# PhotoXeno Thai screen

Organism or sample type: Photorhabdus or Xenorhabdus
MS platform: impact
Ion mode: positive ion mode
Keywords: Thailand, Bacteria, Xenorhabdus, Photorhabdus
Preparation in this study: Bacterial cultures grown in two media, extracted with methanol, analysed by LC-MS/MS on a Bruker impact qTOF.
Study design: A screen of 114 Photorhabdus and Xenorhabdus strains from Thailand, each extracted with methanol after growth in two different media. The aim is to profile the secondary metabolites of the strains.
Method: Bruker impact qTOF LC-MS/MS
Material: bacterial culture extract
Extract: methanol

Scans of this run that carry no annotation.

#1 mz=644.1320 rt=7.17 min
309.191 , 0.10
276.156 , 0.05
265.164 , 0.22
254.142 , 0.06
243.151 , 0.18
232.129 , 0.08
221.138 , 0.35
212.133 , 0.05
210.117 , 0.09
199.125 , 0.28
190.120 , 0.08
188.103 , 0.12
178.115 , 0.05
177.112 , 0.68
175.096 , 0.05
168.107 , 0.17
166.090 , 0.13
155.098 , 0.35
146.093 , 0.31
144.077 , 0.11
134.089 , 0.05
133.085 , 1.00
131.070 , 0.06
124.080 , 0.39
117.090 , 0.09
102.066 , 0.34

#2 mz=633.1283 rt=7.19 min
353.214 , 0.05
309.191 , 0.11
287.177 , 0.05
279.839 , 0.06
276.157 , 0.05
265.166 , 0.19
254.142 , 0.04
243.151 , 0.23
232.129 , 0.06
221.138 , 0.34
212.134 , 0.05
210.117 , 0.05
199.125 , 0.29
190.120 , 0.12
188.103 , 0.08
178.116 , 0.05
177.112 , 0.66
168.107 , 0.16
166.090 , 0.06
155.098 , 0.42
146.093 , 0.32
144.076 , 0.09
134.089 , 0.05
133.085 , 1.00
131.070 , 0.06
124.080 , 0.39
117.091 , 0.08
102.066 , 0.37

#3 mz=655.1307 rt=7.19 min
353.216 , 0.05
309.190 , 0.08
287.177 , 0.05
265.165 , 0.19
254.143 , 0.06
243.152 , 0.15
232.129 , 0.08
221.138 , 0.33
212.133 , 0.05
210.116 , 0.08
199.125 , 0.27
190.120 , 0.06
188.103 , 0.10
178.116 , 0.04
177.112 , 0.69
175.097 , 0.05
168.107 , 0.17
166.090 , 0.09
155.099 , 0.37
146.093 , 0.27
144.076 , 0.11
134.089 , 0.05
133.085 , 1.00
131.069 , 0.05
124.080 , 0.41
117.090 , 0.09
102.066 , 0.27

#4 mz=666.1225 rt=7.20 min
666.123 , 0.10
353.215 , 0.05
309.191 , 0.07
276.155 , 0.04
265.164 , 0.17
254.143 , 0.08
243.151 , 0.16
232.129 , 0.10
221.139 , 0.39
212.134 , 0.05
210.115 , 0.10
199.125 , 0.27
190.119 , 0.10
188.104 , 0.12
178.115 , 0.05
177.112 , 0.65
175.096 , 0.06
168.106 , 0.15
166.090 , 0.17
155.098 , 0.34
146.093 , 0.29
144.077 , 0.10
134.088 , 0.05
133.085 , 1.00
131.069 , 0.08
124.080 , 0.39
117.090 , 0.10
102.066 , 0.35

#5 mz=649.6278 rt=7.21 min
647.866 , 0.04
353.218 , 0.05
309.192 , 0.13
287.176 , 0.04
265.164 , 0.14
254.143 , 0.08
243.152 , 0.16
232.129 , 0.12
221.138 , 0.39
212.134 , 0.05
210.116 , 0.12
199.125 , 0.28
190.120 , 0.12
188.103 , 0.25
177.112 , 0.75
168.106 , 0.15
166.090 , 0.22
155.098 , 0.27
146.093 , 0.35
144.076 , 0.23
133.085 , 1.00
131.070 , 0.06
124.080 , 0.46
117.090 , 0.10
102.066 , 0.34

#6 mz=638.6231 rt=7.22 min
529.317 , 0.05
309.192 , 0.05
276.155 , 0.12
265.165 , 0.12
254.140 , 0.06
251.047 , 0.05
245.138 , 0.05
243.151 , 0.19
232.129 , 0.10
221.138 , 0.39
210.115 , 0.14
201.113 , 0.06
199.125 , 0.29
188.102 , 0.17
177.112 , 0.65
175.094 , 0.08
168.106 , 0.20
166.090 , 0.20
155.099 , 0.23
146.093 , 0.30
144.076 , 0.18
134.088 , 0.10
133.085 , 1.00
131.070 , 0.05
124.080 , 0.54
117.090 , 0.12
111.072 , 0.06
102.066 , 0.35

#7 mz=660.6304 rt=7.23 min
309.191 , 0.10
301.841 , 0.07
298.169 , 0.06
287.176 , 0.07
265.164 , 0.21
254.141 , 0.12
243.150 , 0.18
232.130 , 0.12
221.139 , 0.41
221.117 , 0.06
212.132 , 0.10
210.116 , 0.11
199.125 , 0.26
190.120 , 0.08
188.103 , 0.17
177.112 , 0.87
175.097 , 0.06
168.106 , 0.19
166.090 , 0.29
155.098 , 0.36
146.093 , 0.31
144.077 , 0.20
134.087 , 0.07
133.085 , 1.00
131.069 , 0.12
124.079 , 0.42
117.090 , 0.14
102.066 , 0.38

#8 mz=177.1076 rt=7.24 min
174.135 , 0.14
165.079 , 0.12
155.061 , 0.30
153.064 , 0.12
152.039 , 0.12
135.089 , 0.19
131.065 , 0.12
129.069 , 0.18
128.061 , 1.00
127.052 , 0.33
121.074 , 0.15
120.081 , 0.25
119.959 , 0.14
118.927 , 0.11
118.062 , 0.12
117.069 , 0.59
117.055 , 0.11
116.003 , 0.17
115.053 , 0.72
108.019 , 0.17
107.055 , 0.23
106.070 , 0.15
106.033 , 0.10
105.032 , 0.21
101.003 , 0.69
97.009 , 0.10
95.048 , 0.14
95.014 , 0.13

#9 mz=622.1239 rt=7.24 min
353.215 , 0.11
348.219 , 0.16
309.191 , 0.14
303.100 , 0.10
265.165 , 0.13
243.147 , 0.09
235.795 , 0.16
234.146 , 0.08
232.128 , 0.08
221.140 , 0.45
199.123 , 0.20
193.110 , 0.07
191.769 , 0.07
190.120 , 0.17
188.103 , 0.23
177.112 , 0.65
168.107 , 0.31
166.090 , 0.23
155.098 , 0.26
146.093 , 0.59
144.076 , 0.11
133.086 , 1.00
131.070 , 0.18
124.080 , 0.60
117.090 , 0.28
113.059 , 0.12
111.071 , 0.07
102.066 , 0.62

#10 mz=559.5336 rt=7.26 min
309.191 , 0.06
265.164 , 0.15
254.143 , 0.05
243.151 , 0.17
232.130 , 0.07
221.138 , 0.32
212.133 , 0.04
210.116 , 0.07
199.125 , 0.25
190.120 , 0.10
188.103 , 0.10
178.116 , 0.04
177.112 , 0.67
175.096 , 0.05
168.107 , 0.21
166.090 , 0.13
155.098 , 0.36
146.093 , 0.41
144.076 , 0.14
134.088 , 0.06
133.085 , 1.00
131.070 , 0.07
124.080 , 0.57
117.090 , 0.06
111.071 , 0.05
102.066 , 0.53

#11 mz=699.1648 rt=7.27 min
353.217 , 0.05
309.189 , 0.07
287.175 , 0.05
265.165 , 0.17
254.143 , 0.09
243.152 , 0.14
232.130 , 0.10
221.138 , 0.36
212.133 , 0.08
210.116 , 0.09
199.125 , 0.22
190.119 , 0.09
188.103 , 0.11
177.112 , 0.64
175.096 , 0.06
168.106 , 0.16
166.090 , 0.13
155.098 , 0.27
146.093 , 0.26
144.076 , 0.11
133.085 , 1.00
131.069 , 0.08
124.080 , 0.37
117.090 , 0.10
102.066 , 0.32

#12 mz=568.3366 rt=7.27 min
309.190 , 0.07
265.164 , 0.13
254.142 , 0.05
243.151 , 0.16
232.130 , 0.05
221.138 , 0.31
212.134 , 0.04
210.116 , 0.08
199.125 , 0.24
190.120 , 0.10
188.103 , 0.13
177.112 , 0.66
175.097 , 0.04
168.107 , 0.17
166.090 , 0.12
155.098 , 0.33
146.093 , 0.42
144.076 , 0.13
134.088 , 0.05
133.085 , 1.00
131.069 , 0.07
124.080 , 0.57
117.090 , 0.08
102.066 , 0.52

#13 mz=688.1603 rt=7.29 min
685.432 , 0.05
353.217 , 0.06
331.199 , 0.05
309.190 , 0.05
287.177 , 0.05
265.164 , 0.16
254.143 , 0.08
251.048 , 0.10
243.152 , 0.17
232.132 , 0.10
221.138 , 0.37
212.134 , 0.06
210.116 , 0.13
199.126 , 0.29
190.119 , 0.10
188.102 , 0.15
177.112 , 0.65
168.106 , 0.14
166.090 , 0.18
161.118 , 0.06
155.099 , 0.23
146.093 , 0.27
144.076 , 0.19
133.086 , 1.00
124.080 , 0.36
117.090 , 0.15
113.059 , 0.06
102.067 , 0.38

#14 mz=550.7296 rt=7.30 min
309.190 , 0.07
265.165 , 0.11
243.152 , 0.12
232.130 , 0.10
221.138 , 0.26
210.116 , 0.08
199.125 , 0.22
190.120 , 0.10
188.102 , 0.13
177.112 , 0.67
175.096 , 0.05
168.107 , 0.19
166.089 , 0.18
155.099 , 0.34
146.093 , 0.41
144.076 , 0.13
134.090 , 0.04
133.085 , 1.00
131.070 , 0.07
124.080 , 0.43
117.090 , 0.06
102.066 , 0.36

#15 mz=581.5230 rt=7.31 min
309.190 , 0.06
303.099 , 0.05
265.165 , 0.14
254.143 , 0.05
243.151 , 0.12
232.129 , 0.08
221.138 , 0.33
212.133 , 0.05
210.116 , 0.07
199.125 , 0.23
190.120 , 0.10
188.103 , 0.09
178.116 , 0.05
177.112 , 0.69
175.096 , 0.05
168.107 , 0.19
166.090 , 0.14
155.099 , 0.37
146.093 , 0.39
144.076 , 0.12
134.089 , 0.06
133.085 , 1.00
131.070 , 0.07
124.080 , 0.54
117.090 , 0.06
111.072 , 0.05
102.066 , 0.42

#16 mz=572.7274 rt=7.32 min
309.191 , 0.06
265.165 , 0.13
254.142 , 0.08
243.151 , 0.14
232.129 , 0.05
221.139 , 0.31
212.132 , 0.07
210.116 , 0.09
199.125 , 0.28
190.120 , 0.11
188.103 , 0.11
178.115 , 0.05
177.112 , 0.71
168.106 , 0.17
166.090 , 0.13
155.098 , 0.36
146.093 , 0.41
144.076 , 0.12
134.088 , 0.05
133.085 , 1.00
131.070 , 0.04
124.080 , 0.57
117.090 , 0.08
102.066 , 0.47

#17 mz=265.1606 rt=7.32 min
248.214 , 0.16
227.165 , 0.22
227.073 , 0.27
224.081 , 0.22
223.021 , 0.20
221.094 , 0.27
220.088 , 0.40
216.042 , 0.19
204.091 , 0.35
193.095 , 0.17
192.121 , 0.14
192.093 , 0.30
191.086 , 1.00
188.145 , 0.14
184.050 , 0.16
183.057 , 0.15
178.084 , 0.14
168.058 , 0.14
165.019 , 0.18
153.070 , 0.21
152.068 , 0.36
152.014 , 0.19
140.996 , 0.16
134.069 , 0.17
117.070 , 0.55
116.001 , 0.15
115.051 , 0.19
97.967 , 0.28

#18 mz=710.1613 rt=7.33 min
710.153 , 0.06
481.375 , 0.16
354.274 , 0.10
309.186 , 0.07
265.165 , 0.14
254.142 , 0.11
243.149 , 0.21
235.794 , 0.07
232.131 , 0.10
222.141 , 0.07
221.137 , 0.24
212.133 , 0.06
210.116 , 0.16
199.125 , 0.18
190.120 , 0.07
188.102 , 0.22
178.115 , 0.08
177.113 , 0.53
168.107 , 0.11
166.089 , 0.20
155.098 , 0.23
146.092 , 0.32
144.076 , 0.18
134.088 , 0.09
133.085 , 1.00
124.080 , 0.22
117.091 , 0.11
102.067 , 0.17

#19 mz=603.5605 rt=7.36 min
309.191 , 0.06
265.164 , 0.16
254.142 , 0.05
243.151 , 0.15
232.129 , 0.07
221.138 , 0.35
212.133 , 0.06
210.116 , 0.07
199.125 , 0.25
190.120 , 0.10
188.103 , 0.11
177.112 , 0.67
175.096 , 0.05
168.107 , 0.18
166.090 , 0.13
155.098 , 0.38
146.093 , 0.33
144.076 , 0.12
133.085 , 1.00
131.069 , 0.07
124.080 , 0.45
117.090 , 0.08
111.072 , 0.05
102.066 , 0.44

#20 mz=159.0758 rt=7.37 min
155.061 , 0.11
129.067 , 0.16
128.061 , 1.00
127.053 , 0.13
126.046 , 0.05
117.069 , 0.14
116.060 , 0.04
115.053 , 0.24
102.045 , 0.06

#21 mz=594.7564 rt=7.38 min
309.193 , 0.06
265.164 , 0.12
254.142 , 0.07
243.151 , 0.13
232.129 , 0.08
221.139 , 0.27
221.117 , 0.05
210.116 , 0.10
199.125 , 0.21
190.120 , 0.12
188.103 , 0.12
178.116 , 0.05
177.112 , 0.56
175.096 , 0.05
168.106 , 0.14
166.091 , 0.16
155.098 , 0.37
146.093 , 0.31
144.076 , 0.15
134.088 , 0.06
133.085 , 1.00
131.069 , 0.07
124.080 , 0.42
117.090 , 0.07
102.066 , 0.41

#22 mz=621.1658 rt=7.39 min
353.218 , 0.05
309.190 , 0.08
265.165 , 0.18
254.143 , 0.08
243.151 , 0.20
232.130 , 0.09
221.138 , 0.33
212.133 , 0.05
210.116 , 0.09
199.125 , 0.29
190.119 , 0.12
188.103 , 0.11
177.112 , 0.73
175.096 , 0.06
168.107 , 0.20
166.090 , 0.13
155.098 , 0.38
146.093 , 0.42
144.076 , 0.11
134.089 , 0.05
133.085 , 1.00
131.069 , 0.08
124.080 , 0.59
117.090 , 0.12
102.066 , 0.44

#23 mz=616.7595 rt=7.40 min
309.190 , 0.07
265.165 , 0.15
265.144 , 0.04
254.143 , 0.07
243.152 , 0.17
232.130 , 0.08
221.138 , 0.40
212.133 , 0.04
210.116 , 0.06
199.126 , 0.25
190.120 , 0.13
188.103 , 0.12
178.115 , 0.04
177.112 , 0.68
175.097 , 0.04
168.107 , 0.18
166.090 , 0.15
155.099 , 0.32
146.093 , 0.39
144.076 , 0.15
134.089 , 0.05
133.085 , 1.00
131.070 , 0.07
124.080 , 0.48
117.090 , 0.09
113.059 , 0.05
102.066 , 0.44

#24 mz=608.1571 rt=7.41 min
353.218 , 0.05
309.189 , 0.05
279.840 , 0.05
265.165 , 0.15
265.146 , 0.04
243.152 , 0.16
232.130 , 0.07
221.139 , 0.36
221.119 , 0.04
212.131 , 0.06
210.115 , 0.08
199.125 , 0.23
190.120 , 0.10
188.103 , 0.09
177.112 , 0.68
175.096 , 0.08
168.106 , 0.18
166.090 , 0.17
155.099 , 0.24
146.093 , 0.37
144.076 , 0.18
134.089 , 0.09
133.085 , 1.00
131.069 , 0.07
124.080 , 0.40
117.090 , 0.09
102.066 , 0.44

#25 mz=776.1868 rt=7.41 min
773.447 , 0.08
772.436 , 0.08
342.197 , 0.08
287.178 , 0.12
274.151 , 0.06
265.165 , 0.14
254.143 , 0.10
243.152 , 0.18
235.793 , 0.08
232.131 , 0.08
221.137 , 0.27
212.133 , 0.06
210.118 , 0.12
199.127 , 0.13
190.122 , 0.12
188.102 , 0.10
177.112 , 0.59
168.108 , 0.14
166.090 , 0.17
161.117 , 0.07
155.098 , 0.23
146.093 , 0.20
144.076 , 0.16
133.086 , 1.00
131.069 , 0.06
124.080 , 0.43
117.090 , 0.17
102.067 , 0.18

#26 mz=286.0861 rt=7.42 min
286.090 , 0.09
247.051 , 0.09
245.045 , 0.10
240.085 , 0.14
221.092 , 0.27
220.087 , 0.16
211.142 , 0.10
205.095 , 0.17
204.091 , 0.13
198.221 , 0.12
197.045 , 0.09
193.096 , 0.25
192.090 , 0.19
187.059 , 0.08
182.097 , 0.35
182.026 , 0.10
179.085 , 0.09
167.082 , 0.10
165.069 , 0.37
155.086 , 0.18
143.085 , 0.09
141.068 , 0.14
129.068 , 0.31
117.068 , 1.00
115.052 , 0.23
105.032 , 0.12
104.048 , 0.24
103.052 , 0.10

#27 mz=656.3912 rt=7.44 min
654.367 , 0.06
654.030 , 0.07
309.191 , 0.08
287.175 , 0.05
276.156 , 0.05
265.165 , 0.17
254.143 , 0.09
243.151 , 0.14
232.129 , 0.12
221.138 , 0.35
212.133 , 0.07
210.116 , 0.10
199.125 , 0.23
190.120 , 0.13
188.103 , 0.14
177.112 , 0.67
175.096 , 0.06
168.107 , 0.21
166.090 , 0.15
155.098 , 0.28
146.093 , 0.36
144.076 , 0.16
134.088 , 0.05
133.085 , 1.00
131.070 , 0.07
124.080 , 0.49
117.090 , 0.09
102.066 , 0.37

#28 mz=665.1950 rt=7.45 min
309.191 , 0.08
298.169 , 0.04
265.165 , 0.17
254.143 , 0.08
243.151 , 0.15
235.794 , 0.04
232.129 , 0.09
221.138 , 0.31
212.133 , 0.06
210.116 , 0.09
199.125 , 0.26
190.120 , 0.13
188.103 , 0.15
178.116 , 0.05
177.112 , 0.69
175.096 , 0.07
168.107 , 0.21
166.090 , 0.21
155.099 , 0.32
146.093 , 0.38
144.076 , 0.16
133.085 , 1.00
131.070 , 0.07
124.080 , 0.47
117.091 , 0.12
102.066 , 0.37

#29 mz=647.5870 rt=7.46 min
309.190 , 0.10
309.168 , 0.06
287.172 , 0.06
276.155 , 0.05
265.163 , 0.19
254.143 , 0.14
243.152 , 0.17
232.130 , 0.15
221.138 , 0.38
221.118 , 0.09
212.132 , 0.06
210.117 , 0.17
199.124 , 0.29
190.120 , 0.12
188.103 , 0.28
177.112 , 0.69
168.107 , 0.20
166.090 , 0.30
155.098 , 0.31
146.093 , 0.40
144.076 , 0.23
134.088 , 0.08
133.085 , 1.00
131.070 , 0.07
124.080 , 0.59
117.090 , 0.12
111.072 , 0.06
102.066 , 0.44

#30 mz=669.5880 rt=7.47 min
309.192 , 0.09
287.176 , 0.04
265.165 , 0.17
254.142 , 0.07
243.151 , 0.17
232.130 , 0.06
221.139 , 0.31
212.134 , 0.06
210.116 , 0.11
199.125 , 0.20
190.120 , 0.09
188.103 , 0.13
178.115 , 0.05
177.112 , 0.72
175.097 , 0.05
168.107 , 0.18
166.090 , 0.19
155.099 , 0.28
146.093 , 0.35
144.076 , 0.15
134.089 , 0.06
133.085 , 1.00
131.069 , 0.08
124.080 , 0.41
117.090 , 0.09
102.066 , 0.39

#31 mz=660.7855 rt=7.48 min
309.189 , 0.06
287.175 , 0.06
276.156 , 0.05
265.164 , 0.18
254.143 , 0.08
243.152 , 0.20
232.130 , 0.11
221.138 , 0.34
219.122 , 0.05
212.133 , 0.06
210.116 , 0.11
199.125 , 0.21
190.119 , 0.11
188.103 , 0.21
178.115 , 0.05
177.112 , 0.83
175.097 , 0.07
168.107 , 0.23
166.090 , 0.27
155.098 , 0.29
146.093 , 0.38
144.077 , 0.25
134.088 , 0.04
133.085 , 1.00
131.069 , 0.09
124.080 , 0.52
117.090 , 0.15
102.066 , 0.42

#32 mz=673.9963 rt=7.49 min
309.192 , 0.11
287.176 , 0.08
276.156 , 0.07
265.165 , 0.18
254.142 , 0.12
243.151 , 0.17
232.129 , 0.15
221.138 , 0.40
212.134 , 0.05
210.117 , 0.10
199.125 , 0.29
190.120 , 0.13
188.103 , 0.20
177.112 , 0.72
175.096 , 0.06
168.107 , 0.24
166.090 , 0.24
155.099 , 0.31
146.093 , 0.38
144.076 , 0.17
134.088 , 0.05
133.086 , 1.00
131.070 , 0.06
124.080 , 0.45
117.091 , 0.11
113.059 , 0.04
111.072 , 0.04
102.066 , 0.46

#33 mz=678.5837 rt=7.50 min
309.190 , 0.11
276.157 , 0.08
265.165 , 0.14
265.143 , 0.06
254.142 , 0.12
243.151 , 0.13
235.792 , 0.07
232.129 , 0.13
221.138 , 0.33
212.133 , 0.08
210.116 , 0.13
199.126 , 0.17
190.120 , 0.11
188.103 , 0.19
177.112 , 0.75
175.097 , 0.06
168.106 , 0.16
166.090 , 0.19
155.098 , 0.30
146.093 , 0.36
144.076 , 0.22
134.089 , 0.06
133.085 , 1.00
131.070 , 0.08
124.080 , 0.50
117.090 , 0.13
113.059 , 0.04
102.066 , 0.37

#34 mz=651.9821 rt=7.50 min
355.270 , 0.09
353.216 , 0.05
309.190 , 0.08
287.174 , 0.05
265.165 , 0.12
254.142 , 0.06
243.151 , 0.14
232.129 , 0.09
221.138 , 0.31
212.133 , 0.07
210.116 , 0.06
199.125 , 0.25
190.120 , 0.07
188.103 , 0.11
178.115 , 0.05
177.112 , 0.67
175.096 , 0.07
168.107 , 0.17
166.091 , 0.14
155.099 , 0.29
146.093 , 0.32
144.076 , 0.12
134.088 , 0.05
133.085 , 1.00
131.069 , 0.07
124.080 , 0.41
117.090 , 0.12
102.066 , 0.35

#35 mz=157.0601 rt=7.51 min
155.086 , 0.44
155.059 , 0.65
144.087 , 0.10
142.065 , 0.18
131.084 , 0.10
131.000 , 0.10
130.066 , 0.16
129.105 , 0.09
129.076 , 0.11
128.062 , 1.00
126.090 , 0.11
124.967 , 0.15
124.844 , 0.09
123.094 , 0.09
120.041 , 0.19
117.069 , 0.12
117.055 , 0.10
116.976 , 0.17
116.925 , 0.32
116.062 , 0.11
116.047 , 0.14
109.992 , 0.13
105.068 , 0.14
104.053 , 0.10
102.952 , 0.10
101.011 , 0.10
100.944 , 0.30
95.081 , 0.25

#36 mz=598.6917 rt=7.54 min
309.183 , 0.07
287.176 , 0.04
265.165 , 0.18
243.151 , 0.15
232.130 , 0.06
221.138 , 0.36
212.133 , 0.06
210.116 , 0.09
199.125 , 0.25
190.120 , 0.10
188.103 , 0.12
178.116 , 0.05
177.112 , 0.67
175.097 , 0.05
168.107 , 0.20
166.090 , 0.15
155.098 , 0.38
146.093 , 0.41
144.076 , 0.11
134.089 , 0.07
133.085 , 1.00
131.070 , 0.07
124.080 , 0.60
117.090 , 0.10
111.072 , 0.05
102.066 , 0.50

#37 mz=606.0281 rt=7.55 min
309.190 , 0.08
265.165 , 0.15
254.143 , 0.05
243.152 , 0.13
232.129 , 0.08
221.138 , 0.31
212.134 , 0.04
210.117 , 0.07
199.125 , 0.22
190.120 , 0.13
188.103 , 0.13
178.115 , 0.04
177.112 , 0.65
175.096 , 0.04
168.107 , 0.21
166.090 , 0.13
155.099 , 0.35
146.093 , 0.46
144.076 , 0.15
134.089 , 0.05
133.085 , 1.00
131.069 , 0.06
124.080 , 0.53
117.090 , 0.11
102.066 , 0.48

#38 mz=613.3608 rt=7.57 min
309.191 , 0.08
287.173 , 0.05
265.165 , 0.13
254.143 , 0.06
243.151 , 0.15
232.129 , 0.05
221.138 , 0.27
212.133 , 0.05
210.116 , 0.09
199.126 , 0.20
190.120 , 0.11
188.103 , 0.13
178.115 , 0.04
177.112 , 0.63
175.096 , 0.06
168.107 , 0.21
166.090 , 0.16
155.098 , 0.36
146.093 , 0.42
144.077 , 0.12
134.088 , 0.05
133.085 , 1.00
131.069 , 0.06
124.080 , 0.58
117.090 , 0.09
102.066 , 0.44

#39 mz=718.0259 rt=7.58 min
353.217 , 0.05
309.190 , 0.08
299.165 , 0.14
276.157 , 0.05
265.165 , 0.07
254.142 , 0.14
251.047 , 0.21
243.152 , 0.17
232.129 , 0.18
221.138 , 0.37
210.116 , 0.15
199.126 , 0.16
190.119 , 0.05
188.103 , 0.18
177.112 , 0.56
175.096 , 0.08
168.107 , 0.18
166.089 , 0.18
161.116 , 0.07
155.098 , 0.19
146.093 , 0.33
144.076 , 0.26
134.089 , 0.06
133.085 , 1.00
131.070 , 0.07
124.080 , 0.38
117.090 , 0.22
102.067 , 0.23

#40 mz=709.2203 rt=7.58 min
309.191 , 0.06
287.175 , 0.06
276.157 , 0.05
265.165 , 0.12
254.142 , 0.07
251.050 , 0.08
243.151 , 0.21
232.129 , 0.13
221.138 , 0.32
212.132 , 0.05
210.115 , 0.08
199.125 , 0.18
190.120 , 0.10
188.104 , 0.12
177.112 , 0.56
175.097 , 0.07
168.108 , 0.22
166.090 , 0.15
155.099 , 0.24
146.093 , 0.31
144.077 , 0.15
134.089 , 0.07
133.085 , 1.00
131.070 , 0.07
124.080 , 0.45
117.090 , 0.15
111.072 , 0.04
102.066 , 0.31

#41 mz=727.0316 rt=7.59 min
309.191 , 0.08
265.165 , 0.12
254.142 , 0.07
251.048 , 0.16
245.138 , 0.06
243.150 , 0.14
235.794 , 0.09
232.130 , 0.13
221.138 , 0.33
212.135 , 0.10
210.116 , 0.17
199.125 , 0.16
190.120 , 0.15
188.104 , 0.14
177.112 , 0.73
175.095 , 0.07
168.107 , 0.29
166.090 , 0.22
161.117 , 0.06
155.098 , 0.19
146.093 , 0.27
144.076 , 0.17
134.089 , 0.08
133.085 , 1.00
131.069 , 0.09
124.080 , 0.37
117.090 , 0.14
102.066 , 0.36

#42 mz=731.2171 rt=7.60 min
309.190 , 0.07
299.167 , 0.06
276.157 , 0.07
265.163 , 0.16
254.143 , 0.10
251.049 , 0.10
243.151 , 0.12
232.130 , 0.06
221.138 , 0.37
210.118 , 0.15
207.787 , 0.06
199.125 , 0.19
190.120 , 0.13
188.105 , 0.15
178.113 , 0.08
177.112 , 0.61
175.095 , 0.07
168.107 , 0.17
166.090 , 0.20
155.098 , 0.25
146.093 , 0.31
144.075 , 0.17
134.088 , 0.06
133.086 , 1.00
131.069 , 0.11
124.080 , 0.36
117.090 , 0.17
102.067 , 0.24

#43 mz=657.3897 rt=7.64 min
353.216 , 0.05
309.191 , 0.07
276.156 , 0.06
265.165 , 0.15
254.142 , 0.07
243.151 , 0.16
232.130 , 0.11
221.139 , 0.30
212.134 , 0.06
210.116 , 0.08
199.125 , 0.25
193.111 , 0.05
190.120 , 0.15
188.103 , 0.16
178.116 , 0.05
177.112 , 0.66
175.096 , 0.07
168.107 , 0.20
166.090 , 0.13
155.098 , 0.33
146.093 , 0.37
144.076 , 0.18
134.089 , 0.07
133.085 , 1.00
131.069 , 0.06
124.080 , 0.54
117.090 , 0.13
102.066 , 0.41

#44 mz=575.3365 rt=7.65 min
299.165 , 0.14
221.139 , 0.10
210.115 , 0.06
199.125 , 0.06
188.103 , 0.12
177.112 , 0.41
168.107 , 0.09
166.090 , 0.14
155.099 , 0.21
146.093 , 0.28
144.076 , 0.20
134.089 , 0.05
133.085 , 1.00
131.069 , 0.06
124.080 , 0.63
117.090 , 0.09
113.059 , 0.05
111.072 , 0.05
102.066 , 0.81

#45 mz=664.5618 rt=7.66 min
351.085 , 0.16
309.190 , 0.07
265.165 , 0.11
254.142 , 0.07
243.151 , 0.12
235.793 , 0.04
232.130 , 0.15
221.139 , 0.30
212.134 , 0.07
210.116 , 0.10
199.125 , 0.21
190.120 , 0.15
188.103 , 0.15
177.112 , 0.69
175.097 , 0.05
168.107 , 0.23
166.090 , 0.18
155.099 , 0.28
146.093 , 0.38
144.076 , 0.20
134.089 , 0.05
133.085 , 1.00
131.070 , 0.09
124.080 , 0.51
117.090 , 0.14
102.066 , 0.35

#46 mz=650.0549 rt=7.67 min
351.085 , 0.04
309.192 , 0.08
265.165 , 0.14
254.142 , 0.07
243.151 , 0.12
232.130 , 0.10
221.139 , 0.31
219.122 , 0.04
212.133 , 0.07
210.116 , 0.08
199.125 , 0.20
190.120 , 0.16
188.103 , 0.13
178.114 , 0.05
177.112 , 0.62
175.097 , 0.07
168.107 , 0.20
166.090 , 0.12
155.099 , 0.38
146.093 , 0.40
144.076 , 0.19
134.089 , 0.05
133.085 , 1.00
131.070 , 0.08
124.080 , 0.40
117.090 , 0.13
113.058 , 0.05
102.066 , 0.40

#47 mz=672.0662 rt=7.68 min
505.178 , 0.06
351.084 , 0.07
309.191 , 0.07
276.155 , 0.08
265.166 , 0.09
254.140 , 0.06
243.152 , 0.16
232.129 , 0.11
221.138 , 0.30
212.133 , 0.08
210.115 , 0.09
199.125 , 0.22
193.111 , 0.05
190.121 , 0.10
188.104 , 0.21
177.112 , 0.56
175.097 , 0.07
168.107 , 0.24
166.090 , 0.23
155.099 , 0.32
146.093 , 0.42
144.077 , 0.14
133.085 , 1.00
131.070 , 0.07
124.080 , 0.49
117.090 , 0.14
113.058 , 0.05
102.066 , 0.42

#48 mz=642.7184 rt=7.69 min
639.858 , 0.05
639.609 , 0.08
276.156 , 0.05
265.165 , 0.12
265.146 , 0.05
254.143 , 0.08
243.151 , 0.08
232.129 , 0.11
221.138 , 0.26
221.117 , 0.06
212.134 , 0.05
210.117 , 0.11
199.125 , 0.15
190.119 , 0.09
188.103 , 0.17
177.112 , 0.59
168.107 , 0.18
166.090 , 0.24
155.099 , 0.26
146.093 , 0.36
144.076 , 0.25
134.089 , 0.06
133.085 , 1.00
131.070 , 0.07
124.080 , 0.46
117.090 , 0.13
111.071 , 0.05
102.066 , 0.46

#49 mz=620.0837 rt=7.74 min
221.138 , 0.10
210.117 , 0.05
199.125 , 0.07
190.119 , 0.05
188.103 , 0.08
177.112 , 0.42
175.096 , 0.05
168.107 , 0.10
166.090 , 0.11
155.099 , 0.17
146.093 , 0.32
144.076 , 0.14
134.089 , 0.05
133.085 , 1.00
131.070 , 0.06
124.080 , 0.65
117.090 , 0.11
111.071 , 0.05
102.066 , 0.77

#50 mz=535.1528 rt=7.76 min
403.140 , 0.08
402.138 , 0.29
400.119 , 0.09
358.145 , 0.13
357.135 , 0.08
356.131 , 0.32
325.163 , 0.21
324.159 , 1.00
306.148 , 0.06
284.125 , 0.09
283.120 , 0.59
281.106 , 0.06
268.098 , 0.06
267.099 , 0.06
233.104 , 0.11
220.097 , 0.10
177.112 , 0.22
168.106 , 0.08
166.090 , 0.11
155.097 , 0.13
146.094 , 0.22
144.076 , 0.09
134.088 , 0.08
134.026 , 0.57
133.085 , 0.93
124.079 , 0.51
111.072 , 0.08
102.066 , 0.77

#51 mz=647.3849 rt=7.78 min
232.129 , 0.05
221.138 , 0.08
210.116 , 0.07
199.125 , 0.08
193.111 , 0.05
188.102 , 0.07
177.113 , 0.41
168.106 , 0.12
166.091 , 0.15
155.098 , 0.17
146.093 , 0.29
144.076 , 0.16
134.089 , 0.06
133.085 , 1.00
131.070 , 0.06
124.080 , 0.67
117.090 , 0.15
115.074 , 0.05
113.059 , 0.07
102.066 , 0.66
